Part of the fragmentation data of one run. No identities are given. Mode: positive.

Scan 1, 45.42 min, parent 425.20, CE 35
179.13[363] | 191.07[700] | 193.06[643] | 219.17[414] | 221.12[603] |
231.12[385] | 247.15[2974] | 295.07[320] | 351.14[718] | 369.12[10000]

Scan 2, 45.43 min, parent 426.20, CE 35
179.11[266] | 190.99[474] | 192.09[325] | 193.10[486] | 194.06[329] |
219.18[271] | 220.14[243] | 221.09[370] | 222.08[320] | 231.11[233] |
232.19[274] | 247.12[1467] | 248.14[1898] | 296.17[289] | 352.23[699] |
369.16[1971] | 370.15[10000]

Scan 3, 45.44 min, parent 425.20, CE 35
164.99[203] | 179.06[347] | 191.06[744] | 193.06[782] | 219.16[405] |
221.14[639] | 231.16[407] | 247.11[2888] | 295.13[374] | 313.07[230] |
351.14[712] | 369.12[10000] | 407.29[202]

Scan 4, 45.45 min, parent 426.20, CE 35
179.10[241] | 191.02[522] | 192.05[375] | 193.16[522] | 194.12[357] |
219.17[261] | 220.11[211] | 221.10[363] | 222.10[338] | 232.20[274] |
247.14[1648] | 248.15[1919] | 296.18[256] | 352.15[677] | 369.17[1967] |
370.18[10000]

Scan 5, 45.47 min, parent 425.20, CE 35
179.17[373] | 191.05[617] | 193.05[660] | 219.10[427] | 221.13[594] |
231.11[367] | 247.14[3074] | 295.04[350] | 313.15[201] | 351.15[653] |
369.13[10000]

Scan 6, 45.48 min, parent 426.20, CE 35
179.07[265] | 191.08[550] | 192.10[319] | 193.07[485] | 194.16[330] |
219.07[254] | 220.13[231] | 221.15[323] | 222.19[345] | 231.13[209] |
232.21[231] | 247.18[1608] | 248.22[1908] | 296.17[249] | 352.24[693] |
369.16[1840] | 370.16[10000]

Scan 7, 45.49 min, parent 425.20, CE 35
179.04[390] | 191.02[732] | 193.06[677] | 219.17[383] | 221.19[613] |
231.10[359] | 247.12[2864] | 295.08[375] | 313.21[212] | 351.15[668] |
357.08[204] | 369.14[10000]

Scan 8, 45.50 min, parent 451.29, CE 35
191.20[251] | 259.21[242] | 271.22[3188] | 283.10[477] | 325.20[789] |
327.14[8887] | 339.22[1353] | 381.29[560] | 383.25[1873] | 395.18[10000]

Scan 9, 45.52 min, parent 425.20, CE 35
179.18[354] | 191.07[671] | 193.07[708] | 219.10[386] | 221.19[485] |
231.18[380] | 247.12[2949] | 295.11[303] | 351.22[611] | 369.15[10000]

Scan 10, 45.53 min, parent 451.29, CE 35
191.18[355] | 205.21[241] | 259.14[244] | 271.15[3125] | 283.16[518] |
325.16[660] | 327.17[8452] | 339.21[1349] | 381.15[657] | 383.23[1854] |
395.24[10000]

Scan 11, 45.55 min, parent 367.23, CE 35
205.20[750] | 243.17[1584] | 255.20[443] | 297.26[319] | 299.20[3628] |
311.15[10000]

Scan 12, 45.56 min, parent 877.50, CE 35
385.18[223] | 535.33[244] | 541.29[1350] | 549.32[286] | 551.29[1179] |
567.45[529] | 583.34[481] | 623.38[302] | 625.33[939] | 679.42[447] |
693.40[645] | 711.39[472] | 721.49[332] | 723.44[954] | 737.41[263] |
749.40[5015] | 791.40[10000] | 859.46[2400]

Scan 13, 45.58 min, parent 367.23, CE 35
205.14[786] | 243.09[1858] | 255.19[410] | 297.25[388] | 299.20[3831] |
311.17[10000]

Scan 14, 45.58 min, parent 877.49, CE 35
385.23[253] | 481.36[262] | 535.37[269] | 541.33[1553] | 549.37[248] |
551.34[1335] | 567.34[625] | 583.34[483] | 623.31[369] | 625.38[1201] |
679.48[491] | 693.43[756] | 711.39[519] | 721.40[300] | 723.38[1085] |
749.42[5132] | 791.41[10000] | 859.48[2668]

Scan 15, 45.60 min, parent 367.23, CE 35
205.14[909] | 243.18[1975] | 255.21[493] | 297.20[373] | 299.21[3909] |
311.15[10000]

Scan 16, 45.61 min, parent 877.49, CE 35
385.22[254] | 481.27[229] | 535.40[233] | 541.31[1576] | 551.25[1161] |
567.34[583] | 583.37[374] | 623.34[340] | 625.32[1202] | 679.36[334] |
693.43[715] | 711.44[531] | 721.39[295] | 723.37[1007] | 749.41[4116] |
791.39[10000] | 859.47[2419]

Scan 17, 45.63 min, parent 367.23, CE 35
205.20[898] | 243.10[1821] | 255.11[498] | 297.27[313] | 299.22[3728] |
311.17[10000]

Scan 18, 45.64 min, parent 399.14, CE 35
343.13[10000]

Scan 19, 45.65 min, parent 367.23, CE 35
205.12[864] | 243.11[1748] | 255.17[423] | 297.25[316] | 299.21[3604] |
311.15[10000]

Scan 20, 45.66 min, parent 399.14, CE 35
343.13[10000]

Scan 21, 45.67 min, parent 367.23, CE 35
205.13[775] | 243.12[1818] | 255.20[430] | 297.15[338] | 299.20[3586] |
311.16[10000]

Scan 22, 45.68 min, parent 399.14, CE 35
343.10[10000]

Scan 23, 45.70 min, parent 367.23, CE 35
205.22[840] | 243.12[1813] | 255.21[394] | 297.15[296] | 299.21[3777] |
311.15[10000]

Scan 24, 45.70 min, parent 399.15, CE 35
343.13[10000]

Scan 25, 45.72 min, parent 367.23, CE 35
205.16[844] | 243.14[1785] | 255.23[414] | 297.19[328] | 299.19[3547] |
311.15[10000]

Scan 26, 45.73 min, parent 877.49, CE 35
541.41[487] | 549.29[263] | 551.40[1236] | 567.35[619] | 583.32[299] |
623.34[273] | 625.41[560] | 679.38[748] | 693.48[392] | 697.36[251] |
721.24[225] | 723.39[405] | 737.48[336] | 749.42[10000] | 761.46[244] |
779.38[264] | 791.38[6138] | 859.45[3149]

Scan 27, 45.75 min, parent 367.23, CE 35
205.13[875] | 243.12[1583] | 255.12[489] | 297.21[321] | 299.17[3621] |
311.15[10000]

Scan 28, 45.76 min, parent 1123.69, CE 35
863.44[247] | 994.58[735] | 1037.64[352] | 1065.61[10000] | 1066.59[344] |
1095.62[320] | 1105.62[2418]

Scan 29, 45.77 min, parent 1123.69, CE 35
863.47[303] | 994.58[754] | 1037.64[377] | 1065.62[10000] | 1066.62[316] |
1095.65[316] | 1105.67[2439]

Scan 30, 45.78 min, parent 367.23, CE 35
205.22[851] | 243.12[1450] | 255.21[410] | 297.27[258] | 299.20[3394] |
311.16[10000]

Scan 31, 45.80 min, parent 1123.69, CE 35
863.44[266] | 994.57[758] | 1037.65[391] | 1065.61[10000] | 1066.73[228] |
1095.64[337] | 1105.63[2522]

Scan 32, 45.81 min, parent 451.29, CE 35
203.19[307] | 205.19[537] | 259.21[645] | 271.10[504] | 283.08[280] |
325.15[672] | 327.25[1733] | 339.14[1772] | 353.26[286] | 377.23[210] |
381.32[287] | 383.34[608] | 395.23[10000] | 433.31[212]

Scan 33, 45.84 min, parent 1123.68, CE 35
863.42[276] | 994.62[747] | 1037.60[434] | 1065.59[10000] | 1066.73[294] |
1095.66[382] | 1105.67[2443]

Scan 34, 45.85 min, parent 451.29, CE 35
191.19[218] | 203.18[284] | 205.11[514] | 259.21[457] | 271.14[542] |
283.10[231] | 325.25[618] | 327.17[1637] | 339.24[1788] | 353.24[236] |
381.27[269] | 383.27[597] | 395.21[10000] | 433.26[209]

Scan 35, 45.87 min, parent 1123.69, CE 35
863.41[253] | 994.59[726] | 1037.61[397] | 1065.61[10000] | 1066.59[328] |
1095.63[357] | 1105.67[2487]

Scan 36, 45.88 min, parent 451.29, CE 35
203.12[281] | 205.20[637] | 259.19[670] | 271.20[505] | 273.18[213] |
283.20[247] | 325.26[713] | 327.18[1624] | 339.15[1943] | 377.33[235] |
381.23[320] | 383.26[756] | 395.21[10000] | 433.33[237]

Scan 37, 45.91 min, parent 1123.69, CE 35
863.52[253] | 994.57[699] | 1037.64[379] | 1065.60[10000] | 1066.62[329] |
1095.67[330] | 1105.67[2480]

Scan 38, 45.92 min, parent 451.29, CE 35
203.16[317] | 205.17[543] | 259.27[670] | 271.16[513] | 283.13[218] |
325.15[746] | 327.19[1644] | 339.22[1930] | 353.26[278] | 377.28[285] |
381.20[351] | 383.31[637] | 395.22[10000] | 433.38[344]

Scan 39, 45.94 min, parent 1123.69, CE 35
863.40[254] | 994.61[675] | 1037.61[313] | 1065.62[10000] | 1066.60[343] |
1095.66[373] | 1105.64[2469]

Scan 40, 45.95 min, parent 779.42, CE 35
265.18[618] | 271.16[1226] | 283.12[10000] | 339.21[1888] | 485.24[994] |
535.38[1192] | 569.25[936] | 581.31[7378] | 593.35[2251] | 599.12[691] |
637.25[2136] | 649.24[4417] | 667.22[627] | 705.22[2382] | 711.35[1393] |
722.76[743] | 723.36[1707] | 761.28[3589]

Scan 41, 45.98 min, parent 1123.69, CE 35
863.51[228] | 994.59[693] | 1037.64[414] | 1065.60[10000] | 1066.73[341] |
1095.66[326] | 1105.67[2400]

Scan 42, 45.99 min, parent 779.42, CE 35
271.14[1305] | 283.13[10000] | 339.20[1948] | 485.28[1296] | 535.41[1187] |
569.24[825] | 581.24[7578] | 593.30[2120] | 612.35[696] | 637.29[1985] |
649.26[5278] | 667.25[918] | 693.34[730] | 705.23[3499] | 711.37[1333] |
723.19[5688] | 760.67[881] | 761.39[4070]

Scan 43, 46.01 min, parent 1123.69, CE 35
863.49[222] | 994.58[702] | 1037.64[400] | 1065.62[10000] | 1066.62[340] |
1095.60[316] | 1105.62[2438]

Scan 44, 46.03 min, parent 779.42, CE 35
271.19[1146] | 283.21[6357] | 313.20[1157] | 327.24[1187] | 339.14[1737] |
341.20[1188] | 409.19[1289] | 581.25[5439] | 593.32[1925] | 621.26[1304] |
637.28[2188] | 649.25[5317] | 667.14[1886] | 693.35[1204] | 705.38[4294] |
723.23[10000] | 760.62[1254] | 761.35[4236]

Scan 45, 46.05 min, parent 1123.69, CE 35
863.41[241] | 994.57[778] | 1037.65[404] | 1065.65[10000] | 1066.76[250] |
1095.65[347] | 1105.67[2390]

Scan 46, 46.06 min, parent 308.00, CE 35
174.98[917] | 180.06[357] | 201.97[2878] | 208.09[747] | 209.15[944] |
216.03[219] | 222.95[213] | 238.10[308] | 244.05[8755] | 245.05[1241] |
265.94[5054] | 280.01[10000]

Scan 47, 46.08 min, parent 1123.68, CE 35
863.54[217] | 994.61[762] | 1037.66[404] | 1065.62[10000] | 1066.70[301] |
1095.63[334] | 1105.66[2433]

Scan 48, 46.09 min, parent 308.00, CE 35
175.14[966] | 180.07[370] | 201.98[2891] | 208.05[843] | 209.14[941] |
216.04[233] | 222.93[318] | 238.07[258] | 244.04[8892] | 245.03[1232] |
265.95[5391] | 280.03[10000]

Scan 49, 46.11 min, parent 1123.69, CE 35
863.59[241] | 994.60[759] | 1037.65[391] | 1065.61[10000] | 1066.62[267] |
1095.59[351] | 1105.67[2285]

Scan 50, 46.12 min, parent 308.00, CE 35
174.98[885] | 180.13[319] | 201.97[2996] | 208.06[727] | 209.10[935] |
216.07[240] | 222.97[214] | 238.06[312] | 244.05[8989] | 245.07[1262] |
265.93[5112] | 279.99[10000]

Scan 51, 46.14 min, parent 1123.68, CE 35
863.44[254] | 994.59[819] | 1037.63[383] | 1065.62[10000] | 1066.62[364] |
1095.68[377] | 1105.65[2415]

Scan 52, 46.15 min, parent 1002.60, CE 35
533.26[621] | 549.37[1869] | 695.27[6733] | 711.34[10000] | 745.49[599] |
750.37[520] | 773.55[412] | 779.43[701] | 821.80[544] | 823.72[432] |
829.57[1159] | 841.52[1860] | 876.87[493] | 916.70[367] | 933.23[1130] |
983.45[347] | 984.60[424] | 985.48[463]

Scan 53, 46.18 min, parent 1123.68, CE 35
863.45[268] | 994.59[703] | 1037.64[397] | 1065.58[10000] | 1066.55[308] |
1095.61[335] | 1105.64[2373]

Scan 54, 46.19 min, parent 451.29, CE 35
205.10[794] | 327.24[389] | 339.27[925] | 383.12[262] | 395.20[10000]

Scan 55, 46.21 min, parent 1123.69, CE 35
863.44[266] | 994.59[707] | 1037.63[352] | 1065.64[10000] | 1066.68[287] |
1095.65[324] | 1105.68[2372]

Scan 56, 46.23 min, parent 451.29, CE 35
205.13[862] | 327.15[391] | 339.26[936] | 383.24[219] | 395.24[10000]

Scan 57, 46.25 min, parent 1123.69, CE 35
863.48[234] | 994.59[678] | 1037.61[415] | 1065.63[10000] | 1066.62[293] |
1095.64[357] | 1105.67[2419]

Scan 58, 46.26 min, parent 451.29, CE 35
205.16[801] | 327.19[352] | 339.17[872] | 383.27[244] | 395.19[10000]

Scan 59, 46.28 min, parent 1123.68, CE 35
863.48[245] | 994.56[734] | 1037.62[393] | 1065.63[10000] | 1066.72[294] |
1095.62[342] | 1105.70[2559]

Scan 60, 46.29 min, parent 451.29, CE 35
205.20[908] | 327.13[323] | 339.16[1107] | 383.33[256] | 395.20[10000]

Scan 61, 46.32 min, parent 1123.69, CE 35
863.57[271] | 994.58[780] | 1037.61[396] | 1065.61[10000] | 1066.58[287] |
1095.66[391] | 1105.65[2571]

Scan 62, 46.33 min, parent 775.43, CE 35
465.28[1160] | 551.30[1356] | 677.36[433] | 689.33[10000] | 757.48[1986]

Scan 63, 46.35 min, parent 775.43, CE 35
465.26[980] | 551.31[1271] | 677.39[408] | 689.35[10000] | 757.41[1869]

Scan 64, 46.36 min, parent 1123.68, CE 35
863.47[220] | 994.59[760] | 1037.63[371] | 1065.63[10000] | 1066.58[289] |
1095.63[346] | 1105.64[2522]

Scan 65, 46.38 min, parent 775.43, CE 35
465.25[984] | 551.33[1215] | 677.50[394] | 689.38[10000] | 757.40[1836]

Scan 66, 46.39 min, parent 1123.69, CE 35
863.43[241] | 994.58[807] | 1037.63[441] | 1065.61[10000] | 1066.61[326] |
1095.64[343] | 1105.66[2384]

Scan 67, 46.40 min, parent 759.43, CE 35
465.25[7158] | 535.34[10000] | 597.48[214] | 689.33[751]

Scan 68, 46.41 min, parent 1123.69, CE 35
863.53[238] | 994.56[809] | 1037.65[407] | 1065.65[10000] | 1066.62[433] |
1095.63[379] | 1105.66[2499]

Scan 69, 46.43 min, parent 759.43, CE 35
465.25[7969] | 535.32[10000] | 597.38[234] | 689.37[868]

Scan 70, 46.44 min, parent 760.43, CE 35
465.23[8818] | 466.23[5381] | 535.33[10000] | 536.32[8159] | 598.46[251] |
689.39[707] | 690.39[1036]

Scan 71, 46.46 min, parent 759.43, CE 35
465.24[7847] | 535.32[10000] | 689.40[750]

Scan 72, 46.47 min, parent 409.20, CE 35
193.11[371] | 219.08[368] | 221.16[500] | 247.19[381] | 279.16[324] |
335.16[249] | 341.25[380] | 353.17[10000]

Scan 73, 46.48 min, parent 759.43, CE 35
465.23[7749] | 535.33[10000] | 536.35[204] | 597.42[217] | 689.40[861]

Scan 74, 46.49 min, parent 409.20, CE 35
193.08[401] | 219.16[359] | 221.14[578] | 247.11[420] | 279.11[341] |
335.10[303] | 341.23[368] | 353.18[10000]

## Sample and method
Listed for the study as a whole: Glycyrrhiza glabra, Glycyrrhiza pallidiflora, Glycyrrhiza uralensis
Instrument: LTQ-FT (Thermo Fisher Scientific)
Sample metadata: isolate: KDRI2022_SE34_GU0001; tissue: leaf; organism: Glycyrrhiza uralensis
Dataset: Comparison of leaf metabolits among Glycyrrhiza species
Accession: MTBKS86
